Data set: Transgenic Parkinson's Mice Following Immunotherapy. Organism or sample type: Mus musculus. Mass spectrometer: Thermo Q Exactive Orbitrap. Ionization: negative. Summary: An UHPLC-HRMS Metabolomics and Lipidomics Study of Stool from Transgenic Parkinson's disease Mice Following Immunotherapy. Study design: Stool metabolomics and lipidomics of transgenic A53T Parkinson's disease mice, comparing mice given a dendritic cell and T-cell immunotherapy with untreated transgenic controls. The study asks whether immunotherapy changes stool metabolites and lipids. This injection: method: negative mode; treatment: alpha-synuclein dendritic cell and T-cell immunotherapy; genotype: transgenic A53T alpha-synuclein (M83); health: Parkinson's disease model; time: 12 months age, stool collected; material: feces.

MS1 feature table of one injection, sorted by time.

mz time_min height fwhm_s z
324.907 0.45 3.9e4 9 -
473.326 0.45 2.5e4 8 -
346.859 0.45 2.3e4 5 -
309.171 0.45 6.4e4 6 -
620.904 0.45 3.7e4 6 -
711.056 0.45 3.7e4 4 -
257.176 0.45 3.0e4 7 -
388.258 0.45 2.5e4 6 -
373.205 0.45 2.4e4 5 -
471.311 0.45 2.4e4 8 -
741.863 0.45 2.4e4 5 -
431.930 0.45 2.1e4 6 -
765.071 0.45 2.0e4 4 -
971.090 0.45 1.9e4 3 -
394.911 0.46 4.2e4 8 -
301.814 0.46 3.7e4 8 -
482.834 0.46 3.5e4 8 -
232.764 0.46 3.1e4 10 -
808.834 0.46 3.1e4 10 -
1081.114 0.46 3.1e4 5 -
234.761 0.46 2.6e4 10 -
423.163 0.46 1.8e4 2 -
404.247 0.46 6.5e4 11 -
309.207 0.46 5.8e4 14 -
615.843 0.46 5.7e4 7 -
572.853 0.46 2.9e4 6 -
522.834 0.46 2.9e4 7 -
847.030 0.46 2.3e4 3 -
230.766 0.46 2.3e4 9 -
797.556 0.46 2.2e4 4 -
614.827 0.46 2.2e4 4 -
501.917 0.46 1.8e4 3 -
221.154 0.47 6.6e4 6 -
460.883 0.47 6.5e4 8 -
586.828 0.47 6.0e4 8 -
597.857 0.47 5.4e4 8 -
434.291 0.47 3.9e4 6 -
943.123 0.47 3.7e4 5 -
502.353 0.47 3.5e4 9 -
459.273 0.47 2.8e4 7 -
536.337 0.47 2.7e4 9 -
750.801 0.47 2.4e4 5 -
303.812 0.47 2.2e4 5 -
578.868 0.47 2.2e4 5 -
945.139 0.47 5.8e4 5 -
510.808 0.47 4.8e4 8 -
1079.098 0.47 4.4e4 4 -
222.887 0.47 4.3e4 9 -
545.118 0.47 3.2e4 4 -
955.093 0.47 2.8e4 4 -
259.191 0.47 2.8e4 5 -
302.819 0.47 2.2e4 6 -
235.888 0.47 2.1e4 8 -
733.831 0.48 4.9e4 8 -
282.913 0.48 4.1e4 8 -
599.781 0.48 3.7e4 6 -
327.906 0.48 3.4e4 8 -
484.832 0.48 3.2e4 8 -
470.872 0.48 3.1e4 19 -
763.054 0.48 3.0e4 6 -
495.333 0.49 6.7e4 8 1
233.890 0.49 5.3e4 9 -
206.916 0.49 5.1e4 8 -
494.883 0.49 3.3e4 8 -
751.818 0.49 3.1e4 6 -
604.799 0.49 2.9e4 6 -
512.805 0.49 2.6e4 7 -
472.868 0.49 2.0e4 8 -
439.158 0.49 2.0e4 5 -
325.906 0.49 1.7e4 4 -
652.872 0.49 6.5e4 19 -
810.809 0.49 6.1e4 10 -
630.858 0.49 5.6e4 7 -
948.744 0.49 4.6e4 5 -
607.812 0.49 4.0e4 7 -
722.804 0.49 3.9e4 6 -
797.802 0.49 3.9e4 7 -
953.080 0.49 3.6e4 5 -
936.797 0.49 3.4e4 9 -
1064.810 0.49 3.3e4 7 -
596.783 0.49 3.3e4 5 -
1074.766 0.49 3.2e4 7 -
578.817 0.49 3.1e4 5 -
622.860 0.49 3.0e4 6 -
524.848 0.49 2.7e4 7 -
424.875 0.49 2.6e4 9 -
308.782 0.49 2.4e4 7 -
1075.096 0.49 2.0e4 1 -
514.932 0.49 1.8e4 3 -
870.803 0.50 5.6e4 7 -
457.281 0.50 5.4e4 8 -
606.813 0.50 5.2e4 5 -
732.832 0.50 4.2e4 7 -
744.784 0.50 4.0e4 6 -
512.826 0.50 4.0e4 7 -
771.867 0.50 3.7e4 12 -
809.165 0.50 2.7e4 4 -
702.813 0.50 2.7e4 8 -
946.142 0.50 2.5e4 4 -
854.758 0.50 2.4e4 5 -
235.170 0.50 2.4e4 5 -
472.833 0.50 2.3e4 6 -
504.369 0.50 2.3e4 6 -
794.865 0.50 2.3e4 5 -
339.881 0.50 2.3e4 8 -
599.817 0.50 2.2e4 16 -
675.801 0.50 5.4e4 7 -
716.789 0.50 5.4e4 6 -
702.876 0.50 4.8e4 19 -
310.780 0.50 3.9e4 8 -
239.129 0.50 3.9e4 5 -
736.829 0.50 3.7e4 8 -
299.817 0.50 3.7e4 6 -
502.798 0.50 3.4e4 7 -
1068.747 0.50 3.3e4 6 -
805.819 0.50 3.2e4 9 -
464.879 0.50 3.0e4 24 -
838.787 0.50 2.9e4 7 -
968.743 0.50 2.8e4 6 -
445.296 0.50 2.7e4 11 -
321.207 0.50 2.6e4 5 -
1073.081 0.50 2.2e4 4 -
523.327 0.50 2.0e4 2 -
870.730 0.50 1.8e4 4 -
546.838 0.51 6.5e4 8 -
736.789 0.51 4.5e4 13 -
462.806 0.51 3.1e4 7 -
597.782 0.51 2.7e4 5 -
1000.761 0.51 2.6e4 6 -
637.343 0.51 2.4e4 6 -
584.806 0.51 2.2e4 6 -
312.777 0.51 2.2e4 8 -
848.741 0.51 1.8e4 4 -
215.165 0.51 1.8e4 9 -
650.796 0.51 1.6e4 4 -
650.924 0.51 1.6e4 6 -
455.848 0.52 6.7e4 10 -
812.771 0.52 5.6e4 7 -
522.760 0.52 4.7e4 6 -
465.298 0.52 3.8e4 6 -
860.775 0.52 3.4e4 7 -
646.784 0.52 2.5e4 5 -
462.323 0.52 2.1e4 4 -
514.819 0.52 1.8e4 2 -
304.192 0.52 4.4e4 6 -
832.769 0.52 4.2e4 7 -
674.801 0.52 3.7e4 6 -
606.848 0.52 3.0e4 12 -
772.864 0.52 2.7e4 15 -
256.192 0.52 2.5e4 4 -
1059.795 0.52 2.0e4 7 -
532.752 0.52 1.4e4 3 -
591.821 0.53 4.3e4 7 -
718.783 0.53 4.2e4 7 -
812.807 0.53 3.8e4 10 -
723.802 0.53 3.0e4 13 -
678.796 0.53 3.0e4 7 -
643.229 0.53 2.8e4 4 -
265.217 0.53 2.5e4 4 -
742.822 0.53 2.5e4 11 -
602.812 0.53 1.9e4 10 -
566.835 0.53 1.5e4 5 -
366.930 0.54 6.8e4 21 -
678.830 0.54 5.4e4 11 -
392.930 0.54 4.9e4 13 -
610.810 0.54 3.4e4 7 -
462.911 0.54 2.4e4 10 -
940.792 0.54 2.3e4 2 -
501.323 0.54 2.0e4 5 -
788.846 0.54 5.5e4 18 -
923.821 0.54 5.3e4 10 -
795.801 0.54 2.9e4 9 -
664.818 0.54 2.6e4 9 -
658.831 0.54 2.2e4 5 -
514.933 0.54 2.1e4 4 -
265.148 0.55 5.1e4 8 -
587.826 0.55 4.1e4 10 -
288.226 0.55 1.8e4 4 -
488.904 0.55 1.7e4 5 -
456.219 0.55 1.7e4 5 -
654.861 0.55 5.7e4 19 -
459.296 0.55 4.8e4 7 -
345.210 0.55 3.0e4 8 -
1194.768 0.55 2.8e4 10 -
488.337 0.55 2.7e4 8 -
522.325 0.55 2.4e4 7 -
334.897 0.55 2.3e4 29 -
934.774 0.55 2.1e4 7 -
917.804 0.55 2.0e4 5 -
565.181 0.55 1.7e4 3 -
1052.776 0.56 4.4e4 9 -
682.885 0.56 4.2e4 8 -
659.826 0.56 4.1e4 8 -
814.806 0.56 2.8e4 12 -
822.815 0.56 2.5e4 9 -
811.810 0.56 2.2e4 6 -
764.848 0.56 2.0e4 4 -
677.844 0.57 6.8e4 8 -
654.890 0.57 6.5e4 7 -
952.772 0.57 5.8e4 8 -
